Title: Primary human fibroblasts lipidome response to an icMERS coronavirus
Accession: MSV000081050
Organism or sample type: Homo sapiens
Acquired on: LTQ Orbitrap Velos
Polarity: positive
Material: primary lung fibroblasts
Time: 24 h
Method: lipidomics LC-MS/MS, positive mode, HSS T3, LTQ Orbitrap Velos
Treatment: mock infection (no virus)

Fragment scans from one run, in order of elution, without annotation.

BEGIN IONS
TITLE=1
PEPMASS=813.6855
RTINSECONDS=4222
183.9524 999
557.5417 83
559.5467 49
753.5471 118
754.6498 55
795.0759 48
795.8207 262
END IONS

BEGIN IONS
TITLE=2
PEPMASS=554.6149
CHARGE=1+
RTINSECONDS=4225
296.6085 281
297.5774 344
535.9341 999
END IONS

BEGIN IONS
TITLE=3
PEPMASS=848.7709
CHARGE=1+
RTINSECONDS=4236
95.0851 80
184.0737 533
577.5186 95
747.7130 999
748.7186 302
END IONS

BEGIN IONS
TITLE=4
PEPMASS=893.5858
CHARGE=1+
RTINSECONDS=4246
184.0979 60
340.0568 67
501.6527 963
519.5845 999
552.7369 41
636.7209 43
808.7017 85
833.7183 44
875.9536 179
876.7192 69
END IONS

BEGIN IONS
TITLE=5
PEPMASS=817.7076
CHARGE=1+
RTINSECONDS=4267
184.0155 999
184.9897 223
186.0337 64
799.8345 258
END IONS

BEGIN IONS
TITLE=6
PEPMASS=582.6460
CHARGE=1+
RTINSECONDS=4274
563.8174 999
564.8441 48
END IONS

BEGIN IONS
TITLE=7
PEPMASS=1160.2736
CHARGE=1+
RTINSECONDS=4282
155.0261 43
250.1073 47
324.9755 41
337.2204 45
580.6399 999
584.1423 46
657.6234 47
806.2748 40
864.3202 41
1046.8080 51
1104.1711 45
1145.6519 47
END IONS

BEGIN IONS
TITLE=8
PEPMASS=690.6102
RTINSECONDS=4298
109.1012 42
184.0739 97
284.2951 60
312.3265 908
340.3578 999
368.3900 81
690.6126 42
END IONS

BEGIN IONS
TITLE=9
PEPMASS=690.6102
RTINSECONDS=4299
284.3185 50
312.3366 999
340.3742 989
354.3281 62
369.4284 171
370.3770 439
371.3561 252
549.6426 62
630.7458 53
654.5950 54
655.7338 41
671.8155 77
672.7815 377
673.7494 335
END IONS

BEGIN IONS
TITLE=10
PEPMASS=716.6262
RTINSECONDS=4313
369.4304 469
370.4039 999
371.4414 654
575.7050 46
699.0605 155
699.7784 306
END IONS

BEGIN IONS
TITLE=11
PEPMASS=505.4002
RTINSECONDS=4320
97.1012 999
98.0725 637
98.9906 569
107.9972 580
123.1171 997
177.2264 727
END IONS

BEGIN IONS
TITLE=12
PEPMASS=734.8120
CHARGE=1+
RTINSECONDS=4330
184.0122 147
716.9803 252
717.8781 999
END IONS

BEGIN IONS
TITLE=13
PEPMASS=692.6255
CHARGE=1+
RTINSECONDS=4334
184.0531 56
300.3648 49
325.2635 43
352.3929 56
369.4059 276
370.4036 684
371.4126 443
646.7891 41
660.8182 52
674.1187 82
674.8669 399
675.8020 999
END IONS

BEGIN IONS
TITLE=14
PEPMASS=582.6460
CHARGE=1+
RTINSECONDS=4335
563.7822 999
564.7625 276
END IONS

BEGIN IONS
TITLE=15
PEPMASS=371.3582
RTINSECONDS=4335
147.1162 10
148.1204 12
161.1318 12
162.1357 10
202.1684 7
204.1826 7
216.1837 9
244.2153 16
260.2461 12
314.2927 7
352.3944 10
353.3967 7
371.3588 999
END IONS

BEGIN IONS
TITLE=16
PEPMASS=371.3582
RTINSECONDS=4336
135.0578 414
147.0922 429
148.1018 352
161.1172 390
162.1224 515
189.1833 343
190.2255 442
203.1887 347
204.1990 507
216.1799 608
217.2105 344
230.2168 383
234.2625 488
235.2668 337
243.2289 501
244.2437 999
245.2294 473
258.2471 702
259.2964 537
260.2577 835
261.2613 414
274.2721 574
END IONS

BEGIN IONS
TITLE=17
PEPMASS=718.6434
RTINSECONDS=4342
184.0738 253
340.3579 999
END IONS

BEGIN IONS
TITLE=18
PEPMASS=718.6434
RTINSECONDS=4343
340.3524 999
369.3564 282
370.3734 525
371.3704 315
577.5636 123
700.8394 50
701.7289 146
END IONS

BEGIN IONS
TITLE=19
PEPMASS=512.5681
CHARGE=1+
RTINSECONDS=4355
356.3897 198
357.3924 943
358.3956 999
END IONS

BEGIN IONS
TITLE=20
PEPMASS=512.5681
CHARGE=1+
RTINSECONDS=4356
452.4116 43
454.4540 75
494.5134 243
495.4944 999
496.5553 55
503.1055 73
END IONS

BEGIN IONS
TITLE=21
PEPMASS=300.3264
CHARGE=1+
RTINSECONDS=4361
83.0832 53
148.0638 72
170.2064 130
173.8059 80
204.2387 49
212.0634 82
222.0328 53
223.2077 117
238.2292 100
240.1750 104
241.1739 62
247.0046 97
257.1623 76
258.2896 237
259.2014 46
265.2177 104
268.2292 50
283.2366 999
284.0937 46
END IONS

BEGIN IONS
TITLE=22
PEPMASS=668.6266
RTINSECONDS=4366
283.2983 63
311.3430 52
369.3688 409
370.4084 999
371.3557 655
609.4198 42
650.6360 249
651.6944 188
END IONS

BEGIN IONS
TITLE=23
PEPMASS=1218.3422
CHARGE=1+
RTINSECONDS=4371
608.6724 460
609.6749 999
610.6780 616
611.6817 86
END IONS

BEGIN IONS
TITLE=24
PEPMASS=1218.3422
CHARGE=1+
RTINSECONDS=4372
608.9440 534
609.7750 999
610.6599 482
END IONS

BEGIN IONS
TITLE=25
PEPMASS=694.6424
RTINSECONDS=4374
370.4396 999
371.4198 670
676.8799 186
677.7690 416
END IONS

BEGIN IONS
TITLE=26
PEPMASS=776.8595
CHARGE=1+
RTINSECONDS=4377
183.2134 43
184.0083 46
370.4466 42
392.3538 66
757.8083 40
759.1370 308
759.9547 999
END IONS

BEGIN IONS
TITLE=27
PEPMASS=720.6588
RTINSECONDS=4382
184.0180 196
353.3410 43
356.3915 98
369.3899 502
370.4016 999
371.4143 527
579.7113 50
590.7943 56
608.7701 86
660.7163 68
702.8898 147
703.8046 363
END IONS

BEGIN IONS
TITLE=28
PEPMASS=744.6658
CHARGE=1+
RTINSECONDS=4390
95.0857 42
109.1008 41
184.0738 999
375.1455 60
433.4622 70
475.5098 44
476.5207 56
603.5350 210
END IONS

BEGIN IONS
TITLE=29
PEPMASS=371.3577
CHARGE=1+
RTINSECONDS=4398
95.0854 13
109.1012 20
135.1169 18
136.1202 16
147.1171 32
148.1205 26
150.1359 13
161.1329 27
162.1360 20
175.1481 15
176.1517 15
188.1522 13
202.1674 16
215.1792 14
216.1832 25
230.1983 13
244.2146 23
258.2307 13
260.2468 22
274.2615 16
352.3958 16
371.3588 999
END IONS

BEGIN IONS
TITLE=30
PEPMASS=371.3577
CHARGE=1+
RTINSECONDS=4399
135.0531 298
147.0677 313
161.1035 273
162.1171 299
175.1318 259
189.1440 265
190.2046 297
203.1666 276
204.1939 422
215.1930 308
216.1818 479
230.2546 342
234.2367 349
243.2428 503
244.2492 999
245.2713 265
258.2625 637
259.3066 395
260.2927 673
274.3246 498
288.3314 473
314.3505 265
END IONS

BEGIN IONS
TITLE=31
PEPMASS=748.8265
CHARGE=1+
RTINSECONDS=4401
184.0383 999
364.3098 77
607.7162 46
730.9027 178
732.0174 195
END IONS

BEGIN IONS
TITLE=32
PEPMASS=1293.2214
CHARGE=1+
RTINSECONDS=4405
603.6262 300
626.8985 229
653.7422 253
660.4932 291
667.6278 234
682.8497 199
688.7045 250
696.0081 306
834.5430 166
952.0569 234
1041.8654 809
1042.8738 190
1060.4897 465
1082.3136 283
1206.7183 188
1231.5667 183
1234.4507 409
1236.5938 378
1240.4547 240
1241.4644 202
1248.2501 215
1276.3728 999
END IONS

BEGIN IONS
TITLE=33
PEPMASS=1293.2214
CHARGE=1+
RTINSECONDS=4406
652.8289 393
665.7799 189
666.5452 269
668.7351 288
681.7636 469
694.7796 238
708.7233 194
732.7924 285
787.7126 422
978.8922 183
1039.8007 241
1041.5703 335
1059.9139 338
1073.9130 210
1103.0616 201
1191.2035 219
1205.3633 590
1233.7417 231
1241.4684 376
1273.9302 196
1275.5029 999
1277.0261 202
END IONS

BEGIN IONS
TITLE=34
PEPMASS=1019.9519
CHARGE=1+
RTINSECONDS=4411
369.3898 999
623.8975 77
635.8001 75
637.7675 51
649.7722 145
651.7121 531
663.8728 54
677.8558 80
689.8029 171
691.7289 104
697.8933 236
703.8818 148
717.8307 107
723.8401 86
731.8948 131
737.8960 324
743.8043 53
758.0406 72
811.9774 98
960.2640 47
960.9188 92
1002.1628 162
END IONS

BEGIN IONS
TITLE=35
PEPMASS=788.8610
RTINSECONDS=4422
184.0008 999
185.0670 44
753.9415 50
770.8171 250
771.9032 282
END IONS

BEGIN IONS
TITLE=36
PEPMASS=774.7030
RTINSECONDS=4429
183.9908 594
369.3904 630
370.4218 999
371.4336 517
390.3085 46
745.9935 48
756.2885 42
757.0624 198
757.8654 249
END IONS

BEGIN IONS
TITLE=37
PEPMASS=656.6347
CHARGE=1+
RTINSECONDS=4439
345.0986 118
376.4515 149
377.7105 183
383.4638 999
467.4615 526
476.4015 162
495.7604 359
509.7085 288
524.8143 143
525.6979 513
535.5367 129
544.6204 112
551.5688 317
557.2924 151
596.5048 219
600.6494 126
612.4559 159
615.1498 165
620.9551 130
628.8669 170
638.7435 662
639.7415 769
END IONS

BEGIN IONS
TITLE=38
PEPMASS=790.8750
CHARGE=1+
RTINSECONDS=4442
184.0737 999
185.0772 112
790.8777 379
END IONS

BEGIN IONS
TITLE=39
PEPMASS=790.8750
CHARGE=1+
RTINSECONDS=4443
183.9887 439
300.3610 42
519.5995 41
534.8369 78
547.6279 40
592.9338 50
605.7188 189
649.7314 87
748.6123 52
772.9299 431
773.9363 999
774.5848 54
END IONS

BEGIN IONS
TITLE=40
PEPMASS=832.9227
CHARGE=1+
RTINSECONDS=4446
105.9185 19
113.0839 15
183.8658 18
184.0737 330
185.0784 32
350.7741 19
437.7586 14
477.7716 20
520.5880 29
576.6473 28
634.8381 17
725.7846 20
814.9192 27
821.7924 16
832.9265 999
END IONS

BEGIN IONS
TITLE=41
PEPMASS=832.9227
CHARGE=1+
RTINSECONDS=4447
184.0558 60
356.3307 64
548.8043 41
691.7844 44
773.8654 58
798.0942 41
801.0040 60
814.9863 349
815.9510 999
END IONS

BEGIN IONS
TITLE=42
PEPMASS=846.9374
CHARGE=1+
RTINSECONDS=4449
296.3323 6
534.5992 51
535.6022 20
562.6304 7
576.6465 6
590.6617 94
591.6655 37
594.6570 8
828.9294 46
829.9326 28
830.9366 6
846.9385 999
END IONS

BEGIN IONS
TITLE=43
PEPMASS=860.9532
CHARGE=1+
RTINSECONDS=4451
842.1934 55
843.7502 999
END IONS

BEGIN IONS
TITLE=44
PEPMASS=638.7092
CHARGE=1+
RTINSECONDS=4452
619.8793 999
620.8685 257
END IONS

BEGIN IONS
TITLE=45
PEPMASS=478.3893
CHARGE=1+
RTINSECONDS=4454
127.0416 63
171.1709 55
193.1430 52
195.1278 65
255.2603 70
310.7838 68
324.3153 74
352.7296 66
359.0153 73
364.3985 92
384.3333 54
399.3872 73
405.4483 64
418.3081 97
420.2988 203
421.2609 164
432.4243 104
433.4713 145
443.4620 62
459.4487 159
460.5391 999
461.3704 730
END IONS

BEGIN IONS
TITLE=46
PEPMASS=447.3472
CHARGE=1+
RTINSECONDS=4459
85.0759 219
99.0457 170
141.0367 789
148.9445 69
289.1034 999
307.1599 326
END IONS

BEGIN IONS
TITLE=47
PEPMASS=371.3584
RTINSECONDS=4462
135.1171 6
142.0070 6
148.1203 11
176.1521 7
244.2151 9
250.8738 6
261.2485 8
352.3911 8
353.3988 7
371.3587 999
END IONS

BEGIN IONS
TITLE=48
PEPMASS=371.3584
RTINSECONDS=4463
135.0445 357
136.0796 375
147.1293 444
148.0958 339
161.1053 346
162.0977 691
163.1154 314
176.1489 319
190.2153 411
204.1977 430
216.1895 406
234.2622 830
235.2698 396
244.2401 999
245.2341 689
258.2473 577
259.2501 847
260.2837 584
261.3115 470
275.3106 343
288.3464 592
289.3598 490
END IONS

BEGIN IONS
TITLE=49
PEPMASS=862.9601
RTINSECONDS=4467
128.9474 37
154.8735 42
184.0739 356
262.9802 41
458.8133 46
495.2411 96
524.3446 50
539.2898 41
862.9694 999
END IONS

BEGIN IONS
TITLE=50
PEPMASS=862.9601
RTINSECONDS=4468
356.6830 51
495.3705 122
563.6821 117
577.7847 103
591.7309 137
606.6973 74
802.8749 70
804.1063 82
804.8252 191
817.4136 40
843.9385 137
845.0939 433
846.0472 999
END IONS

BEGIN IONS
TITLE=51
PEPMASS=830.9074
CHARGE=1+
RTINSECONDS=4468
184.0736 999
185.0773 98
END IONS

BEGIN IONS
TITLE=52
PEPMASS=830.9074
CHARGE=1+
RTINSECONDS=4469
184.0063 999
185.1022 164
463.5017 536
533.7114 58
562.7032 48
574.2855 126
579.3588 95
689.8055 642
731.2739 46
770.7458 91
771.7266 69
772.7637 95
786.8699 54
795.0165 49
796.0029 214
798.9423 74
801.0751 50
802.1378 70
803.0692 158
812.2952 197
812.9820 839
814.0438 469
END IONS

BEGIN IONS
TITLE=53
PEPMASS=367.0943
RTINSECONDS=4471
121.1002 475
123.0808 730
159.1176 673
175.0491 477
201.2119 517
224.9781 999
349.3022 442
363.9952 488
END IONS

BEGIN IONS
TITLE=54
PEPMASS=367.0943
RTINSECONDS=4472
213.0095 41
307.3339 46
308.3350 70
309.0908 999
331.3757 48
340.1425 463
349.3417 326
350.2472 55
END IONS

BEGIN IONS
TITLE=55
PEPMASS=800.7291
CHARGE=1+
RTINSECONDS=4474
184.0737 999
END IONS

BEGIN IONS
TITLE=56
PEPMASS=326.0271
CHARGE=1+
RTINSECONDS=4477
88.0918 78
123.0427 58
126.8601 99
132.1122 158
177.1278 57
210.1619 58
249.2782 93
251.0666 92
266.0378 931
267.1129 174
268.2348 95
269.1056 52
281.2177 73
284.2021 98
289.1447 96
291.2709 77
298.2932 70
307.2310 280
308.3084 999
309.3234 437
311.2595 63
318.1240 61
END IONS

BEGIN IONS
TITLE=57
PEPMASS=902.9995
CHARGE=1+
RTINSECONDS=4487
603.6664 107
884.4490 128
885.8743 999
END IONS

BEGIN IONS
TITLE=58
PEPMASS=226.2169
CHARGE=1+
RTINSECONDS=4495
112.1140 100
114.0106 52
123.1077 54
138.0981 96
150.0336 47
153.1853 182
166.1246 539
167.1886 207
169.1784 51
184.1805 143
184.9572 48
191.2205 82
194.2363 83
208.2420 999
209.2464 208
END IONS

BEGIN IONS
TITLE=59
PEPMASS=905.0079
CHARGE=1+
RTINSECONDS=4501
605.7242 112
631.7759 42
845.1699 53
886.2230 88
887.0700 356
888.0452 999
END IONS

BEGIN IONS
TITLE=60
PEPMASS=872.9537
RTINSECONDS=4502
184.0383 54
492.4639 49
588.8343 50
594.8833 59
599.5067 57
623.8878 44
636.9412 357
647.9838 57
687.7769 46
690.7686 50
744.7618 54
813.0035 154
813.7882 175
814.9224 197
815.9990 49
827.0262 85
838.0315 230
844.1251 63
846.1922 69
854.9843 759
856.1046 999
856.7626 54
END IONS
